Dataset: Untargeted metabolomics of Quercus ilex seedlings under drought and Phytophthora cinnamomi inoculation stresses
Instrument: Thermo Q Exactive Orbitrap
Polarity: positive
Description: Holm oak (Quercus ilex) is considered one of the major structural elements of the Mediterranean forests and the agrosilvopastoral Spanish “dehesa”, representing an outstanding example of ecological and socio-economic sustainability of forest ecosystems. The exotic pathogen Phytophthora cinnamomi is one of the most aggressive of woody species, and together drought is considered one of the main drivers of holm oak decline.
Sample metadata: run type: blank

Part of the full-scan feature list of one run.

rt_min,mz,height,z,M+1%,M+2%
0.36,127.9638,3.1e5,-,-,-
0.36,142.9909,2.8e5,-,-,-
0.36,165.9845,2.7e5,-,-,-
0.36,201.9716,2.6e5,-,-,-
0.36,107.9713,2.5e5,-,-,-
0.36,99.9688,2.4e5,-,-,-
0.36,154.9640,2.4e5,-,-,-
0.37,214.9876,1.4e6,-,-,-
0.37,243.9425,1.2e6,-,-,-
0.37,173.9611,6.2e5,-,-,-
0.37,182.9615,4.9e5,-,-,-
0.37,141.0022,3.1e5,-,-,-
0.37,169.9900,2.8e5,-,-,-
0.37,188.9781,2.6e5,-,-,-
0.37,241.9353,2.6e5,-,-,-
0.37,165.9622,2.3e5,-,-,-
0.37,223.9879,2.8e5,-,-,-
0.37,257.9585,2.5e5,-,-,-
0.38,120.0233,5.5e5,-,-,-
0.38,190.9891,1.9e6,-,-,-
0.38,164.9477,1.4e6,-,-,-
0.38,158.0025,1.3e6,-,-,-
0.38,152.9971,1.3e6,-,-,-
0.38,204.9685,1.1e6,-,-,-
0.38,203.0158,9.9e5,-,-,-
0.38,106.9917,9.8e5,-,-,-
0.38,218.9841,9.3e5,-,-,-
0.38,189.0002,8.9e5,-,-,-
0.38,130.0077,7.4e5,-,-,-
0.38,158.9719,7.0e5,-,-,-
0.38,107.0281,5.0e5,-,-,-
0.38,195.0441,4.2e5,-,-,-
0.38,97.0074,3.8e5,-,-,-
0.38,177.0334,3.8e5,-,-,-
0.38,268.9665,3.1e5,-,-,-
0.39,149.9716,1.9e6,-,-,-
0.39,163.9871,9.7e5,-,-,-
0.39,157.9736,8.7e5,-,-,-
0.39,135.9560,8.1e5,-,-,-
0.39,172.9876,5.4e5,-,-,-
0.39,151.9689,5.1e5,-,-,-
0.39,160.9528,3.5e5,-,-,-
0.39,213.0001,2.9e5,-,-,-
0.39,174.9846,2.8e5,-,-,-
0.39,163.9820,2.7e5,-,-,-
0.39,231.0108,2.5e5,-,-,-
0.40,131.9611,2.0e6,-,-,-
0.40,132.9979,1.7e6,-,-,-
0.40,134.0351,1.7e6,-,-,-
0.40,139.9629,1.6e6,-,-,-
0.40,140.9614,1.4e6,-,-,-
0.40,123.0135,1.4e6,-,-,-
0.40,151.0448,1.2e6,-,-,-
0.40,184.9691,1.2e6,-,-,-
0.40,117.9454,8.2e5,-,-,-
0.40,181.0016,7.9e5,-,-,-
0.40,161.0291,7.4e5,-,-,-
0.40,216.9952,6.5e5,-,-,-
0.40,87.9933,4.5e5,-,-,-
0.40,185.0054,4.3e5,-,-,-
0.40,146.0295,3.4e5,-,-,-
0.40,91.0238,3.3e5,-,-,-
0.40,179.0396,3.1e5,-,-,-
0.40,158.0267,2.7e5,-,-,-
0.40,207.9853,2.5e5,-,-,-
0.40,154.9071,2.1e6,-,-,-
0.40,214.9623,1.8e6,-,-,-
0.40,154.9413,1.7e6,-,-,-
0.40,181.9025,1.7e6,-,-,-
0.40,200.9125,1.6e6,-,-,-
0.40,158.0121,1.6e6,-,-,-
0.40,177.0067,1.4e6,-,-,-
0.40,110.0085,1.4e6,-,-,-
0.40,109.9784,1.2e6,-,-,-
0.40,114.4835,1.2e6,-,-,-
0.40,180.9012,1.2e6,-,-,-
0.40,107.4757,1.1e6,-,-,-
0.40,113.0186,1.0e6,-,-,-
0.40,179.9023,1.0e6,-,-,-
0.40,98.4704,9.2e5,-,-,-
0.40,106.9629,8.8e5,-,-,-
0.40,166.9860,8.8e5,-,-,-
0.40,153.0068,8.7e5,-,-,-
0.40,142.9617,8.4e5,-,-,-
0.40,165.0241,7.7e5,-,-,-
0.40,234.8733,7.1e5,-,-,-
0.40,214.9281,6.7e5,-,-,-
0.40,105.4782,6.2e5,-,-,-
0.40,218.9573,6.2e5,-,-,-
0.40,149.9527,6.0e5,-,-,-
0.40,171.9915,5.7e5,-,-,-
0.40,228.9074,5.7e5,-,-,-
0.40,88.9523,5.5e5,-,-,-
0.40,123.0030,5.0e5,-,-,-
0.40,150.9129,4.5e5,-,-,-
0.40,223.9284,4.4e5,-,-,-
0.40,202.9797,4.3e5,-,-,-
0.40,170.9898,4.2e5,-,-,-
0.40,168.9227,3.9e5,-,-,-
0.40,178.9012,3.7e5,-,-,-
0.40,116.4809,3.7e5,-,-,-
0.40,151.9494,3.7e5,-,-,-
0.40,153.9077,3.5e5,-,-,-
0.40,98.9751,3.2e5,-,-,-
0.40,121.4913,2.9e5,-,-,-
0.40,199.9130,2.8e5,-,-,-
0.40,148.0144,2.7e5,-,-,-
0.40,269.2834,2.5e5,-,-,-
0.40,161.9724,2.4e5,-,-,-
0.40,228.9780,2.2e5,-,-,-
0.41,155.0291,1.4e6,-,-,-
0.41,141.0135,1.4e6,-,-,-
0.41,168.9569,1.1e6,-,-,-
0.41,200.9830,6.5e5,-,-,-
0.41,252.9179,5.9e5,-,-,-
0.41,140.9522,5.8e5,-,-,-
0.41,136.9307,4.7e5,-,-,-
0.41,160.9596,3.6e5,-,-,-
0.41,266.9335,3.3e5,-,-,-
0.41,232.9729,3.3e5,-,-,-
0.41,223.9626,3.3e5,-,-,-
0.41,190.9627,3.1e5,-,-,-
0.41,192.9848,2.9e5,-,-,-
0.41,144.9477,2.6e5,-,-,-
0.41,204.9781,2.5e5,-,-,-
0.43,192.9920,7.2e5,-,-,-
0.43,271.1510,2.3e5,-,-,-
0.43,140.0679,2.1e6,-,-,-
0.43,156.0417,2.0e6,-,-,-
0.43,115.0363,1.5e6,-,-,-
0.43,129.0519,1.3e6,-,-,-
0.43,173.0779,1.1e6,-,-,-
0.43,175.1185,1.1e6,-,-,-
0.43,236.0710,1.0e6,-,-,-
0.43,158.9636,9.0e5,-,-,-
0.43,157.0830,8.6e5,-,-,-
0.43,164.9296,7.5e5,-,-,-
0.43,215.1248,6.1e5,-,-,-
0.43,301.1404,5.2e5,-,-,-
0.43,217.1040,5.0e5,-,-,-
0.43,226.9509,3.7e5,-,-,-
0.43,185.0415,3.6e5,-,-,-
0.43,213.1090,3.5e5,-,-,-
0.43,171.0621,3.4e5,-,-,-
0.43,213.9165,2.3e5,-,-,-
0.44,220.8904,2.5e5,-,-,-
0.44,199.0038,3.2e5,-,-,-
0.45,164.1277,7.6e5,-,-,-
0.45,90.0911,4.2e5,-,-,-
0.45,150.0758,5.8e5,-,-,-
0.46,106.0860,7.8e5,-,-,-
0.47,129.0543,1.8e6,-,-,-
0.47,263.9922,1.2e6,-,-,-
0.47,263.0521,8.0e5,-,-,-
0.47,165.0754,7.8e5,-,-,-
0.47,265.0001,7.3e5,-,-,-
0.47,280.9950,5.8e5,-,-,-
0.47,148.0601,5.6e5,-,-,-
0.47,279.9870,4.3e5,-,-,-
0.47,130.0496,2.6e5,-,-,-
0.47,120.0653,2.5e5,-,-,-
0.47,83.0489,2.5e5,-,-,-
0.47,198.0968,1.2e6,-,-,-
0.47,180.0862,8.2e5,-,-,-
0.48,233.0626,2.2e5,-,-,-
0.48,115.0363,1.5e6,-,-,-
0.48,145.0492,1.5e6,-,-,-
0.48,396.0341,9.7e5,-,-,-
0.48,189.9758,2.3e5,-,-,-
0.49,116.0703,1.6e6,-,-,-
0.49,291.9870,1.5e6,-,-,-
0.49,111.0438,1.2e6,-,-,-
0.49,157.0493,1.0e6,-,-,-
0.49,139.0387,9.2e5,-,-,-
0.49,85.0282,9.0e5,-,-,-
0.49,154.0440,8.1e5,-,-,-
0.49,261.0365,8.0e5,-,-,-
0.49,291.0470,6.3e5,-,-,-
0.49,202.1797,5.6e5,-,-,-
0.49,443.0472,5.4e5,-,-,-
0.49,244.9504,5.1e5,-,-,-
0.49,163.0598,4.8e5,-,-,-
0.49,222.1120,4.5e5,-,-,-
0.49,275.9921,4.4e5,-,-,-
0.49,136.0616,4.2e5,-,-,-
0.49,223.9972,3.8e5,-,-,-
0.49,162.0758,3.1e5,-,-,-
0.49,116.1067,2.6e5,-,-,-
0.49,125.0707,2.3e5,-,-,-
0.49,108.0805,1.6e6,-,-,-
0.49,123.0914,1.4e6,-,-,-
0.49,109.0758,9.1e5,-,-,-
0.49,147.0649,7.3e5,-,-,-
0.49,88.1118,5.5e5,-,-,-
0.49,217.0678,4.9e5,-,-,-
0.49,94.0649,3.3e5,-,-,-
0.49,139.0500,3.3e5,-,-,-
0.49,130.0860,3.2e5,-,-,-
0.49,135.0437,2.9e5,-,-,-
0.49,133.0605,2.6e5,-,-,-
0.49,107.0489,2.3e5,-,-,-
0.49,86.0962,2.3e5,-,-,-
0.49,186.9556,2.3e5,-,-,-
0.49,128.0703,2.2e5,-,-,-
0.50,122.0961,8.1e5,-,-,-
0.50,210.1120,7.5e5,-,-,-
0.50,118.1224,5.7e5,-,-,-
0.50,267.1697,3.6e5,-,-,-
0.50,240.1800,3.6e5,-,-,-
0.50,116.9944,2.9e5,-,-,-
0.50,295.8775,2.5e5,-,-,-
0.50,136.1119,2.4e5,-,-,-
0.50,271.9088,2.2e5,-,-,-
0.50,132.0653,8.1e5,-,-,-
0.50,192.1378,7.3e5,-,-,-
0.50,294.9193,2.3e5,-,-,-
0.51,151.0962,5.8e5,-,-,-
0.51,132.9827,3.2e5,-,-,-
0.51,208.1328,3.1e5,-,-,-
0.51,111.0551,2.5e5,-,-,-
0.51,119.9792,2.3e5,-,-,-
0.51,128.9868,8.0e5,-,-,-
0.51,125.9837,3.5e5,-,-,-
0.51,165.9844,3.3e5,-,-,-
0.51,196.1540,3.0e5,-,-,-
0.52,151.0049,2.0e6,-,-,-
0.52,149.0119,1.9e6,-,-,-
0.52,162.9887,8.4e5,-,-,-
0.52,160.0052,7.5e5,-,-,-
0.52,163.9872,6.7e5,-,-,-
0.52,116.9834,6.7e5,-,-,-
0.52,158.0122,4.3e5,-,-,-
0.52,197.0063,3.8e5,-,-,-
0.52,173.1169,3.2e5,-,-,-
0.52,135.0318,2.8e5,-,-,-
0.52,172.9876,2.7e5,-,-,-
0.52,163.9557,2.3e5,-,-,-
0.52,158.9636,2.2e5,-,-,-
0.52,182.0232,3.9e5,-,-,-
0.52,187.9999,3.3e5,-,-,-
0.52,181.0325,2.3e5,-,-,-
0.52,191.0235,2.3e5,-,-,-
0.53,184.9884,2.8e5,-,-,-
0.53,145.0857,2.2e5,-,-,-
0.54,171.9889,6.3e5,-,-,-
0.54,139.0543,3.6e5,-,-,-
0.54,180.0334,2.4e5,-,-,-
0.54,210.0181,8.9e5,-,-,-
0.54,201.0233,6.8e5,-,-,-
0.54,165.9875,5.4e5,-,-,-
0.54,178.9997,5.2e5,-,-,-
0.54,175.9965,4.9e5,-,-,-
0.54,154.9553,4.0e5,-,-,-
0.54,245.9848,2.6e5,-,-,-
0.54,236.9900,2.5e5,-,-,-
0.54,134.0352,2.3e5,-,-,-
0.55,141.0023,4.5e5,-,-,-
0.55,216.9555,5.0e5,-,-,-
0.56,158.0166,6.5e5,-,-,-
0.56,225.9556,5.7e5,-,-,-
0.56,161.0096,4.9e5,-,-,-
0.56,247.9737,3.1e5,-,-,-
0.56,168.9569,2.2e5,-,-,-
0.56,160.0127,5.4e5,-,-,-
0.56,233.9582,2.6e5,-,-,-
0.57,144.9819,1.0e6,-,-,-
0.57,238.9790,7.0e5,-,-,-
0.57,135.9815,7.0e5,-,-,-
0.57,206.9528,3.2e5,-,-,-
0.57,199.0040,2.3e5,-,-,-
0.58,196.9607,6.4e5,-,-,-
0.58,281.8983,5.6e5,-,-,-
0.58,146.9799,3.8e5,-,-,-
0.58,291.9063,3.0e5,-,-,-
0.59,348.8566,3.1e5,-,-,-
0.63,116.9944,2.7e5,-,-,-
0.63,143.0019,2.5e5,-,-,-
0.64,134.0809,1.1e6,-,-,-
0.65,257.9218,2.5e5,-,-,-
0.65,188.9242,2.4e5,-,-,-
0.65,189.0045,2.3e5,-,-,-
0.65,108.9580,1.3e6,-,-,-
0.65,295.8775,3.5e5,-,-,-
0.66,157.0175,7.1e5,-,-,-
0.66,98.9872,2.4e5,-,-,-
0.67,152.9688,4.5e5,-,-,-
0.67,243.9061,4.4e5,-,-,-
0.67,166.9845,3.9e5,-,-,-
0.67,163.9834,3.4e5,-,-,-
0.67,185.0123,2.9e5,-,-,-
0.67,186.0115,2.6e5,-,-,-
0.67,161.9725,2.2e5,-,-,-
0.67,144.9972,2.0e6,-,-,-
0.67,215.9113,6.8e5,-,-,-
0.67,170.9967,2.5e5,-,-,-
0.67,144.0009,2.2e5,-,-,-
0.68,147.9654,8.9e5,-,-,-
0.68,268.8904,4.2e5,-,-,-
0.68,227.9316,2.9e5,-,-,-
0.68,125.9608,2.6e5,-,-,-
0.69,125.0023,2.7e5,-,-,-
0.69,224.9633,7.5e5,-,-,-
0.70,141.0023,3.7e5,-,-,-
0.74,160.0162,2.4e5,-,-,-
0.75,152.9971,2.3e5,-,-,-
0.76,86.9925,2.1e5,-,-,-
0.76,172.9520,4.5e5,-,-,-
0.76,217.1063,2.5e5,-,-,-
0.76,181.0325,2.1e5,-,-,-
0.77,158.9608,1.3e6,-,-,-
0.77,141.0023,3.3e5,-,-,-
0.78,180.0334,2.4e5,-,-,-
0.79,158.0026,3.2e5,-,-,-
0.79,293.8886,2.2e5,-,-,-
0.82,98.9873,2.2e5,-,-,-
0.82,176.9712,3.4e5,-,-,-
0.82,160.9765,2.2e5,-,-,-
0.83,143.9966,4.5e5,-,-,-
0.84,168.0130,3.6e5,-,-,-
0.84,163.9833,2.7e5,-,-,-
0.87,96.9606,3.6e5,-,-,-
0.87,186.9555,2.9e5,-,-,-
0.87,134.0390,3.0e5,-,-,-
0.90,141.0023,3.5e5,-,-,-
0.95,163.9835,2.9e5,-,-,-
0.95,141.0023,3.1e5,-,-,-
0.96,127.0751,4.5e5,-,-,-
0.97,134.9962,2.2e6,-,-,-
0.99,201.9320,6.8e5,-,-,-
1.01,217.1063,2.6e5,-,-,-
1.01,141.0022,2.9e5,-,-,-
1.06,192.0287,2.2e5,-,-,-
1.09,98.9872,2.1e5,-,-,-
1.10,141.0023,3.3e5,-,-,-
1.12,125.0231,2.2e5,-,-,-
1.15,134.9962,2.1e6,-,-,-
1.15,223.9793,3.0e5,-,-,-
1.15,144.0653,2.5e5,-,-,-
1.16,141.0022,3.1e5,-,-,-
1.16,98.9873,2.2e5,-,-,-
1.19,141.0022,2.9e5,-,-,-
1.21,141.0022,2.7e5,-,-,-
1.22,163.9872,3.1e5,-,-,-
1.24,141.0023,2.9e5,-,-,-
1.28,202.9634,2.5e5,-,-,-
1.31,163.9872,3.1e5,-,-,-
1.31,141.0022,2.9e5,-,-,-
1.33,123.0438,8.6e5,-,-,-
1.34,141.0021,3.0e5,-,-,-
1.35,163.9835,3.0e5,-,-,-
1.35,116.9470,2.3e5,-,-,-
1.35,98.9872,2.2e5,-,-,-
1.36,153.9920,6.1e5,-,-,-
1.36,153.9556,5.6e5,-,-,-
1.37,134.9962,2.1e6,-,-,-
1.37,135.9561,2.6e5,-,-,-
1.40,123.9451,2.2e5,-,-,-
1.40,107.9502,2.9e5,-,-,-
1.41,204.9685,2.4e5,-,-,-
1.41,141.0024,3.2e5,-,-,-
1.45,163.9399,4.5e5,-,-,-
1.46,134.9962,2.0e6,-,-,-
1.46,175.9602,2.6e5,-,-,-
1.47,171.9957,2.2e5,-,-,-
1.47,105.0031,5.4e5,-,-,-
1.48,130.9816,5.0e5,-,-,-
1.49,135.9451,9.4e5,-,-,-
1.51,134.9962,1.9e6,-,-,-
1.51,141.0023,3.2e5,-,-,-
1.51,105.9346,2.4e5,-,-,-
1.53,134.9961,1.9e6,-,-,-
1.54,155.1063,6.3e5,-,-,-
1.54,98.9872,2.2e5,-,-,-
1.57,134.9962,2.0e6,-,-,-
1.58,163.9873,3.1e5,-,-,-
1.58,189.0002,2.2e5,-,-,-
1.63,163.0498,2.9e5,-,-,-
1.65,165.9756,3.6e5,-,-,-
1.66,164.0338,4.3e5,-,-,-
1.66,165.0754,4.1e5,-,-,-
1.66,217.1064,2.4e5,-,-,-
1.67,134.9962,2.0e6,-,-,-
1.69,134.9962,1.9e6,-,-,-
1.69,141.0024,3.0e5,-,-,-
1.70,163.9872,3.3e5,-,-,-
1.73,141.0021,2.5e5,-,-,-
1.73,117.9454,2.4e5,-,-,-
1.75,371.1006,2.6e5,-,-,-
1.76,134.9962,2.0e6,-,-,-
1.76,217.1064,2.5e5,-,-,-
1.77,163.9872,2.6e5,-,-,-
1.79,257.2469,2.1e5,-,-,-
1.80,141.0024,3.0e5,-,-,-
1.85,141.0023,3.1e5,-,-,-
1.85,141.0544,2.6e5,-,-,-
1.92,134.9962,2.0e6,-,-,-
1.95,141.0023,3.0e5,-,-,-
1.97,195.9661,7.4e5,-,-,-
1.99,171.1015,2.4e5,-,-,-
2.00,137.0595,4.2e5,-,-,-
